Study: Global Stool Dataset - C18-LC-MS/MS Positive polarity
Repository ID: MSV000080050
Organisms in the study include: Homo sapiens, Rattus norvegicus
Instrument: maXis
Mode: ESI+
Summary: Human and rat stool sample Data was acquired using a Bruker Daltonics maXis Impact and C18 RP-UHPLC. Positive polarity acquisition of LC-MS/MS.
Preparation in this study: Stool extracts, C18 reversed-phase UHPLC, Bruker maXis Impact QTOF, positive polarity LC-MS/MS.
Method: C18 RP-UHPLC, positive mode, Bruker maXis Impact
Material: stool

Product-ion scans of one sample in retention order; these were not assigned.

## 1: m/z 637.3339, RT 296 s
abundant [>33%] | 344.178,343.170,637.332
less abundant [8-33%] | 345.180,469.262,512.245
low abundance [<8%] | 470.265,513.249,346.182,271.147

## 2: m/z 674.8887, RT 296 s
abundant [>33%] | 133.087,437.242,349.187,177.112,287.148,525.292,481.261
less abundant [8-33%] | 305.157,393.213,180.101

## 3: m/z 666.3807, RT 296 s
abundant [>33%] | 133.086,305.164,437.239,393.212,177.114,180.100,155.072,481.265,349.187,287.151

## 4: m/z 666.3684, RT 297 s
abundant [>33%] | 133.084,393.204,177.111,437.230,349.179,180.100,217.101,111.043,134.085,261.132

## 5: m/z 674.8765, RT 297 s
abundant [>33%] | 133.084,525.284,177.110,261.126,481.256,437.231,349.183,180.100,393.205,305.155

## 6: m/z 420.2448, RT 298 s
abundant [>33%] | 234.146,174.125
less abundant [8-33%] | 235.151,168.101,295.160,216.136,126.090,359.229,128.068,206.111

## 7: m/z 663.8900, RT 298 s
abundant [>33%] | 133.085,437.234,393.206
less abundant [8-33%] | 481.262,349.177,177.109,180.101,120.081,199.093,305.155

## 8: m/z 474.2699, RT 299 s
abundant [>33%] | 182.092
less abundant [8-33%] | 136.087,183.094,474.270
low abundance [<8%] | 170.091,180.101,168.102,137.087

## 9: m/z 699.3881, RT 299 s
abundant [>33%] | 133.085,696.361,696.870,697.369,177.110,180.100
less abundant [8-33%] | 349.184,217.105,393.208,155.069

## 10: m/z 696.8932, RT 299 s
abundant [>33%] | 133.085,177.110,349.182,437.235,305.155,525.290,393.211,261.132
less abundant [8-33%] | 287.147,481.262

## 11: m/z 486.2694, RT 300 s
abundant [>33%] | 361.186,359.193,486.268
less abundant [8-33%] | 362.186,196.106,484.282,360.196,345.144,180.100,178.097

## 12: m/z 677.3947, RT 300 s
abundant [>33%] | 133.087,177.112,113.061
less abundant [8-33%] | 111.044,180.102,137.062,195.120,674.359,199.098,239.148

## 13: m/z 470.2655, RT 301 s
abundant [>33%] | 345.182,470.266
less abundant [8-33%] | 346.182,166.087,156.077,180.101,344.170,182.092,285.160,110.071

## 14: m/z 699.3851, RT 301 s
abundant [>33%] | 699.381
less abundant [8-33%] | 696.373,133.086,696.868,697.376,155.071,437.241,569.322,177.113,393.209

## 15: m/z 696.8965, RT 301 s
abundant [>33%] | 133.086,177.111
less abundant [8-33%] | 481.262,437.238,155.069,525.289,243.117,393.211,569.312,180.098

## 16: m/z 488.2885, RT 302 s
abundant [>33%] | 196.108
less abundant [8-33%] | 178.098,488.290,197.111
low abundance [<8%] | 184.108,180.102,110.072,179.100,168.103

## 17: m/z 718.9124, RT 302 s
abundant [>33%] | 133.087,177.113,481.261,437.234
less abundant [8-33%] | 525.288,393.213,217.105,349.182,261.136,155.070

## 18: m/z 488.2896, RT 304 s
abundant [>33%] | 196.109
less abundant [8-33%] | 178.098,488.290,197.111
low abundance [<8%] | 110.072,184.109,180.102,168.102,179.101

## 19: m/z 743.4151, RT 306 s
abundant [>33%] | 743.406
less abundant [8-33%] | 133.087,740.400,740.898,481.266,180.102,741.401
low abundance [<8%] | 393.214,349.185,525.292

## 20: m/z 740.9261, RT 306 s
abundant [>33%] | 133.087,177.112,525.291,437.242,393.213,481.264,569.314,349.182,305.158,180.102

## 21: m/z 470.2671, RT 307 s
abundant [>33%] | 345.182,470.266
less abundant [8-33%] | 346.184,166.087,180.102,344.174
low abundance [<8%] | 285.162,126.092,178.087,347.186

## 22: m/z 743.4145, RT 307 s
abundant [>33%] | 743.410
less abundant [8-33%] | 133.086,740.398,177.113,741.400,155.070,740.903,481.262,525.286
low abundance [<8%] | 349.181

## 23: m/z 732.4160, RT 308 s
abundant [>33%] | 133.085,177.115,180.101,481.268,155.072,525.289,569.319,287.142,349.188
less abundant [8-33%] | 437.242

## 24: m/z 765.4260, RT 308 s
abundant [>33%] | 765.422
less abundant [8-33%] | 133.088,762.416,762.925,177.113,155.072
low abundance [<8%] | 569.320,437.239,349.186,525.293

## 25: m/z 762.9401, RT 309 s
abundant [>33%] | 133.087,177.114,525.293,481.265,349.189,393.210,305.156,155.070,437.233,261.132

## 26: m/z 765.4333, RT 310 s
abundant [>33%] | 765.423,133.087
less abundant [8-33%] | 177.112,569.316,762.414,155.070,175.098,481.263,180.102,763.418

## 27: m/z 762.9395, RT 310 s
abundant [>33%] | 133.086,177.112
less abundant [8-33%] | 180.105,155.070,525.281,613.343,243.125,481.268,217.107,569.316

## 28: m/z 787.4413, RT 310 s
abundant [>33%] | 787.436
less abundant [8-33%] | 133.087,525.293,784.931,784.429,155.070,177.114,481.268,180.102
low abundance [<8%] | 785.430

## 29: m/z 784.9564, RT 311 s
abundant [>33%] | 133.086,305.157,177.112
less abundant [8-33%] | 349.183,525.298,437.237,481.263,155.070,569.309,393.210

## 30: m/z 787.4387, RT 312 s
abundant [>33%] | 787.435
less abundant [8-33%] | 133.087,177.112,784.923,481.260,525.292,784.432,785.435,569.314,349.186

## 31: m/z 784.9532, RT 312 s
abundant [>33%] | 133.087,177.112,481.265,349.184,525.289
less abundant [8-33%] | 569.321,155.071,180.104,437.236,613.346

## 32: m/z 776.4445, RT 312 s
abundant [>33%] | 133.087,177.111,349.185,155.070
less abundant [8-33%] | 481.268,437.238,393.213,111.047,180.102,525.292

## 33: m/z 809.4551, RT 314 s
abundant [>33%] | 809.450
less abundant [8-33%] | 133.087,806.947,481.263,806.442,177.110,305.160
low abundance [<8%] | 807.458,180.103,569.319

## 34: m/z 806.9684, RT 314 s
abundant [>33%] | 133.086,177.114,155.070,525.300,437.246,481.262,349.188,131.070,420.235,295.145

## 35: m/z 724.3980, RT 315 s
abundant [>33%] | 724.398,599.310,474.227
less abundant [8-33%] | 600.315,180.101,475.229
low abundance [<8%] | 307.132,309.149,420.231,295.146

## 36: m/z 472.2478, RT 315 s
abundant [>33%] | 180.103
less abundant [8-33%] | 303.173,347.164,181.106,168.066
low abundance [<8%] | 348.165,304.176,124.077

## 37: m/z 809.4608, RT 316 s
abundant [>33%] | 809.451,133.088,177.114,155.072
less abundant [8-33%] | 180.102,113.059,569.316,481.267,525.284,175.096

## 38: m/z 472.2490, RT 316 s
abundant [>33%] | 180.104
less abundant [8-33%] | 303.172,347.163,181.106
low abundance [<8%] | 168.066,124.077,348.164,304.174,138.092

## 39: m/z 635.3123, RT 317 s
abundant [>33%] | 510.228
less abundant [8-33%] | 635.311,343.131,511.233,180.104,512.237,343.164,344.173,229.160
low abundance [<8%] | 305.191

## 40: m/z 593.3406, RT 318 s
abundant [>33%] | 344.177,343.169,593.339,468.254
less abundant [8-33%] | 345.181,469.261,470.265
low abundance [<8%] | 346.185,471.270,591.320

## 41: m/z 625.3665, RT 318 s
abundant [>33%] | 468.254,593.339,344.176,469.257
less abundant [8-33%] | 594.343,301.158,343.168,345.179
low abundance [<8%] | 470.261,466.238

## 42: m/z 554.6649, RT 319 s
abundant [>33%] | 137.062,133.087,180.105,177.112,108.082
less abundant [8-33%] | 113.059,126.092,135.078,155.100,99.042

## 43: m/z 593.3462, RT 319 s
abundant [>33%] | 470.275,344.180,345.187,343.172
less abundant [8-33%] | 593.345,471.276,469.264,468.257,346.189
low abundance [<8%] | 166.088

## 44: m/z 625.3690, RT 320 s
abundant [>33%] | 468.257,593.343,344.178
less abundant [8-33%] | 469.261,594.347,343.170,301.159,345.181,180.106,329.154

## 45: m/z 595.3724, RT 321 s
abundant [>33%] | 470.280,471.280,345.190,595.366,346.191
less abundant [8-33%] | 344.180,166.089,472.280,343.172,126.094

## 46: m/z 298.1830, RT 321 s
abundant [>33%] | 285.164,166.089,213.141,225.143,126.094,212.134,180.104,271.148,211.126,272.156

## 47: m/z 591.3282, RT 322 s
abundant [>33%] | 470.278,345.190
less abundant [8-33%] | 344.179
low abundance [<8%] | 166.089,343.171,180.105,126.094,469.264,468.257,303.176

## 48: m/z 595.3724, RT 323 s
abundant [>33%] | 470.279,471.279,345.190,595.365,346.191
less abundant [8-33%] | 166.089,344.178,472.279,180.105,126.094

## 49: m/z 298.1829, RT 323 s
abundant [>33%] | 285.163,166.089,126.093,212.132,213.141,152.074,225.142,272.155,180.104
less abundant [8-33%] | 211.125

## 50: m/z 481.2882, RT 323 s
abundant [>33%] | 315.235,243.141,309.190,187.152,375.258,385.243,233.157,339.237,327.200,245.158

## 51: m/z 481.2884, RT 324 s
abundant [>33%] | 315.237,187.151,375.259,243.142,309.190,385.242,327.201,171.120,233.158,161.135

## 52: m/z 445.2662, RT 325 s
abundant [>33%] | 430.339
less abundant [8-33%] | 128.072,431.342
low abundance [<8%] | 273.227,161.134,255.216,140.109

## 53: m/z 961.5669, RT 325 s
abundant [>33%] | 481.287,375.259,445.264,387.220,327.203,427.257,369.214,315.236,403.254,351.201

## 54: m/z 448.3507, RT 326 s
abundant [>33%] | 430.340
less abundant [8-33%] | 431.343,128.073
low abundance [<8%] | 432.345,161.136,273.225,255.216,156.104,100.078,140.110

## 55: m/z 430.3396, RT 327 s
abundant [>33%] | 430.338,128.073,168.101,389.196
less abundant [8-33%] | 166.086,244.103,161.132,180.110,174.090,314.150

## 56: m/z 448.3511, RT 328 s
abundant [>33%] | 430.339,431.344
less abundant [8-33%] | 128.073
low abundance [<8%] | 432.344,180.105,161.136,324.151,133.102,273.226,255.213

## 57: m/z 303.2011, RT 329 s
abundant [>33%] | 239.183,257.193,143.088,199.151,117.072,159.120,157.103,285.192,180.105,197.138

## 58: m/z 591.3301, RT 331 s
abundant [>33%] | 470.274,345.188
less abundant [8-33%] | 344.179
low abundance [<8%] | 166.089,180.104,343.172,126.094,300.188,303.178,469.268

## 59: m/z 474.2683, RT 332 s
abundant [>33%] | 180.105
less abundant [8-33%] | 168.105,181.108,108.083
low abundance [<8%] | 293.190,150.096,181.054,184.100,138.094,120.083

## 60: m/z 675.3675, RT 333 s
abundant [>33%] | 518.260,500.253,228.089,180.102,263.144
less abundant [8-33%] | 519.265,166.091,181.108,273.161,324.113

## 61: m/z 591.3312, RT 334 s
abundant [>33%] | 299.182,470.275,345.188,300.186
less abundant [8-33%] | 344.179,591.331
low abundance [<8%] | 467.251,423.258,343.174,180.106

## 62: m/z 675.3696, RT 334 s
abundant [>33%] | 518.262,324.115,180.107
less abundant [8-33%] | 273.169,482.237,228.089,519.262,291.174,500.244,170.085

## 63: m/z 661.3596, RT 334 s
abundant [>33%] | 180.104,433.205,303.175,212.098,304.178,337.177,184.099,182.083,519.243,305.190

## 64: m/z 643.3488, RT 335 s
abundant [>33%] | 180.105,303.176,502.267,181.109
less abundant [8-33%] | 518.261,181.053,466.240,484.252,395.192,295.159

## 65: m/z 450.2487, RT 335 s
abundant [>33%] | 325.162
less abundant [8-33%] | 326.165,430.340
low abundance [<8%] | 310.139,450.249,431.345,250.113,327.168,126.093,128.074

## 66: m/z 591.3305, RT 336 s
abundant [>33%] | 299.182
less abundant [8-33%] | 300.186,470.275,345.188,591.331
low abundance [<8%] | 423.261,466.243,344.179,301.189,422.252

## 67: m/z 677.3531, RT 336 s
abundant [>33%] | 518.264,324.115,180.105,500.253,519.264,482.225,291.172,342.122,126.091,166.088

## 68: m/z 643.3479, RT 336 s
abundant [>33%] | 180.106,168.104,500.244,303.177,377.180,502.270
less abundant [8-33%] | 126.095,166.088,184.093,331.169

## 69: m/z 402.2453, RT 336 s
abundant [>33%] | 180.105,386.214,168.104
less abundant [8-33%] | 166.089,388.226,126.096,325.199,374.213,175.129,387.216

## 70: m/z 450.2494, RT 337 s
abundant [>33%] | 325.162
less abundant [8-33%] | 430.341,326.165,310.138,110.073
low abundance [<8%] | 431.346,450.249,156.081,251.119,250.115

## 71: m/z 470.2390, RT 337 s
abundant [>33%] | 345.152
less abundant [8-33%] | 346.156,180.106
low abundance [<8%] | 347.160,166.053,317.158,327.143,181.107,309.132,255.120

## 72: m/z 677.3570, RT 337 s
abundant [>33%] | 324.115,518.266,180.105,430.340,126.095,500.248,335.164
less abundant [8-33%] | 353.176,516.249,168.104

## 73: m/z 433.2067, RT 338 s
abundant [>33%] | 180.104
less abundant [8-33%] | 228.115,251.121,194.114,126.097,250.104,292.123,298.195,216.113,161.101

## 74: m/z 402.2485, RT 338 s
abundant [>33%] | 180.106,126.093,168.106,166.090,388.236,181.109,386.213
less abundant [8-33%] | 174.093,204.113,211.120

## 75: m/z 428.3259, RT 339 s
abundant [>33%] | 180.104,428.328,168.106
less abundant [8-33%] | 273.227,136.114,410.301,384.210,257.174,366.220,258.182

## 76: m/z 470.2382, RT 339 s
abundant [>33%] | 345.152,180.103
less abundant [8-33%] | 346.156,347.162,166.084,327.170
low abundance [<8%] | 105.070,317.162,348.158,215.136

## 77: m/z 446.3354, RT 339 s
abundant [>33%] | 428.324,429.325
less abundant [8-33%] | 430.340,325.163,128.074,431.346,271.209,180.102
low abundance [<8%] | 156.109,310.136

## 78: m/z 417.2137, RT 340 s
abundant [>33%] | 295.150,292.126,180.106,232.102,168.107
less abundant [8-33%] | 220.101,159.100,233.096,274.107,285.188

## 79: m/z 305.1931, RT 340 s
abundant [>33%] | 180.106,182.121
less abundant [8-33%] | 122.099,181.109,138.095,120.085,121.091,164.075
low abundance [<8%] | 164.108,245.170

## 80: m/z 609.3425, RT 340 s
abundant [>33%] | 180.106,303.177
less abundant [8-33%] | 317.156,299.183,181.110,301.160,304.185,300.191
low abundance [<8%] | 124.079,318.161

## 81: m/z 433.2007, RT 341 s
abundant [>33%] | 180.108,202.090
less abundant [8-33%] | 228.108,166.090,266.108,431.341,130.072,148.076,126.095,387.204

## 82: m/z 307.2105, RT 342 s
abundant [>33%] | 182.123,122.100
less abundant [8-33%] | 247.187,164.111,183.126,123.103
low abundance [<8%] | 126.095,108.084,136.116,180.106

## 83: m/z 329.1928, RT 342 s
abundant [>33%] | 329.192
less abundant [8-33%] | 122.105,204.109
low abundance [<8%] | 119.086,224.068,198.148,206.120,207.114,182.121,239.093

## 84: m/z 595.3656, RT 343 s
abundant [>33%] | 300.191,299.184
less abundant [8-33%] | 470.278,593.350,425.278,595.364,345.190,301.194,468.261,471.282

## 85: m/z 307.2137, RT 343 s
abundant [>33%] | 182.124,122.101
less abundant [8-33%] | 164.112,247.188,183.126
low abundance [<8%] | 123.104,126.095,108.085,136.116,109.092

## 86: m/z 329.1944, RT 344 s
abundant [>33%] | 329.194
less abundant [8-33%] | 182.121,148.078,183.125
low abundance [<8%] | 204.103,240.066,164.113,164.076,220.068,239.077

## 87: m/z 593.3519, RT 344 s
abundant [>33%] | 300.192,299.184,470.278
less abundant [8-33%] | 593.352,345.191,425.279,301.196,468.262,426.284,471.285

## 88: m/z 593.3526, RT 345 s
abundant [>33%] | 300.192,470.279,299.185,345.191
less abundant [8-33%] | 425.280,593.351,301.195,471.281,468.263
low abundance [<8%] | 285.170

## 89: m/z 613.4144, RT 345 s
abundant [>33%] | 182.123,307.210
less abundant [8-33%] | 247.187,308.212,180.107,183.126,122.101,164.111
low abundance [<8%] | 289.200,181.111

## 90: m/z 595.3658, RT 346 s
abundant [>33%] | 470.278,300.191,595.367,345.190
less abundant [8-33%] | 471.280,299.184,301.194,593.349,346.194,344.182

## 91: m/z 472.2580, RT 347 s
abundant [>33%] | 347.170,287.147,472.256,180.108
less abundant [8-33%] | 412.232,329.160,345.154,330.142,348.167,288.147

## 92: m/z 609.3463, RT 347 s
abundant [>33%] | 180.107,303.178
less abundant [8-33%] | 181.111,182.123,307.207,304.180,317.159
low abundance [<8%] | 168.105,347.170,486.274

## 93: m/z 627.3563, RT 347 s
abundant [>33%] | 377.181,502.269
less abundant [8-33%] | 180.107,503.275,484.259,466.246,378.184,359.171,303.179,467.251

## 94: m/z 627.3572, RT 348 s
abundant [>33%] | 377.180,502.269
less abundant [8-33%] | 378.185,180.106,484.258,466.250,335.167,303.177,503.272,627.364

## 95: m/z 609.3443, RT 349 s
abundant [>33%] | 180.107,303.177
less abundant [8-33%] | 181.109,304.183,182.121
low abundance [<8%] | 484.252,124.079,317.157,301.162,305.189

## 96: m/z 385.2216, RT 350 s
abundant [>33%] | 260.135
less abundant [8-33%] | 213.171,180.076,191.111,180.107,119.088,200.115,172.084,126.094,171.119

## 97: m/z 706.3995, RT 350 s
abundant [>33%] | 706.398,180.104
less abundant [8-33%] | 431.193,581.322,432.193,181.104,129.107,412.244,263.141,257.133

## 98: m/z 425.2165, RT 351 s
abundant [>33%] | 300.191,180.106,301.197,299.184
less abundant [8-33%] | 225.143,301.164,209.133,212.138,147.085,285.168

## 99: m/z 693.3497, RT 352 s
abundant [>33%] | 180.104,431.198,166.089,222.083,690.391,182.121
less abundant [8-33%] | 240.091,432.187,291.178,317.151

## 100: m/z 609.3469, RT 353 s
abundant [>33%] | 180.107,303.178
less abundant [8-33%] | 181.109,304.180,124.079
low abundance [<8%] | 484.290,484.259,359.204,182.087,287.145

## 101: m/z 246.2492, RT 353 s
abundant [>33%] | 246.246
less abundant [8-33%] | 228.241,198.131,151.115,121.041,139.055,147.086,199.067,131.086,199.148

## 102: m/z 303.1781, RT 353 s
abundant [>33%] | 180.106,164.075,136.080,120.084
less abundant [8-33%] | 134.101,181.111,182.122,124.080,179.098,126.092

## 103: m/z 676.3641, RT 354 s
abundant [>33%] | 519.248,180.108,324.116,518.261,166.088,206.086,303.175,314.148,168.106,126.094

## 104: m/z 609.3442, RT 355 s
abundant [>33%] | 180.106,303.177
less abundant [8-33%] | 181.109,124.079
low abundance [<8%] | 304.180,484.259,164.075,182.085,319.173,301.157

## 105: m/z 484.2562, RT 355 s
abundant [>33%] | 359.169
less abundant [8-33%] | 331.172,360.171,271.150,180.106,166.088,152.074
low abundance [<8%] | 194.085,332.178,299.146

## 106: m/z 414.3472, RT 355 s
abundant [>33%] | 414.342,168.104,180.107,112.076,150.093,292.129,169.112,123.047
less abundant [8-33%] | 130.071,108.086

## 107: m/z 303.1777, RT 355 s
abundant [>33%] | 180.106,136.079,164.077,120.087
less abundant [8-33%] | 179.096,181.111,134.099,125.087,126.095,187.061

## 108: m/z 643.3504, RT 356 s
abundant [>33%] | 303.180,180.105,500.255,393.179,291.169,304.180,518.265,395.189,331.167
less abundant [8-33%] | 520.280

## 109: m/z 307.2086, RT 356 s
abundant [>33%] | 182.122,122.100
less abundant [8-33%] | 180.105,247.184,164.112,183.124,123.103,164.074,126.094,136.077

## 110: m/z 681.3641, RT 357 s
abundant [>33%] | 681.367,180.106,285.132,293.187,184.097,181.110,649.334,327.134
less abundant [8-33%] | 313.161,428.190

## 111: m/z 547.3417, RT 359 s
abundant [>33%] | 299.183,300.188
less abundant [8-33%] | 180.106,545.362,423.262,301.195,424.267,126.094,422.247,545.290

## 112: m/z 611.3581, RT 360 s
abundant [>33%] | 180.106
less abundant [8-33%] | 303.178,181.109
low abundance [<8%] | 304.179,484.259,487.288,305.190,124.080,287.147,182.084

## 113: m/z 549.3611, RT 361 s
abundant [>33%] | 300.193,299.184,549.361
less abundant [8-33%] | 301.195,425.278,424.271,426.284
low abundance [<8%] | 302.198

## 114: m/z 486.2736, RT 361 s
abundant [>33%] | 194.086,180.106,168.105,152.074
less abundant [8-33%] | 293.194,166.089,108.086,134.062,181.109
low abundance [<8%] | 275.181

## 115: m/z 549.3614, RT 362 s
abundant [>33%] | 300.192,299.184
less abundant [8-33%] | 549.360,301.195,425.279,424.271
low abundance [<8%] | 426.282,227.160

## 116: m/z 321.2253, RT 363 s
abundant [>33%] | 196.138,136.115
less abundant [8-33%] | 261.202,178.126,197.140,137.118
low abundance [<8%] | 126.094,179.114,108.084,150.131

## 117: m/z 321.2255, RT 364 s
abundant [>33%] | 196.138,136.116
less abundant [8-33%] | 178.126,197.142,137.119,261.204
low abundance [<8%] | 126.097,122.099,108.084,119.090

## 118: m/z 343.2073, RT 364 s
abundant [>33%] | 343.204,180.106
less abundant [8-33%] | 143.084,220.030,239.109,134.101,225.101,285.137,253.062,75.004
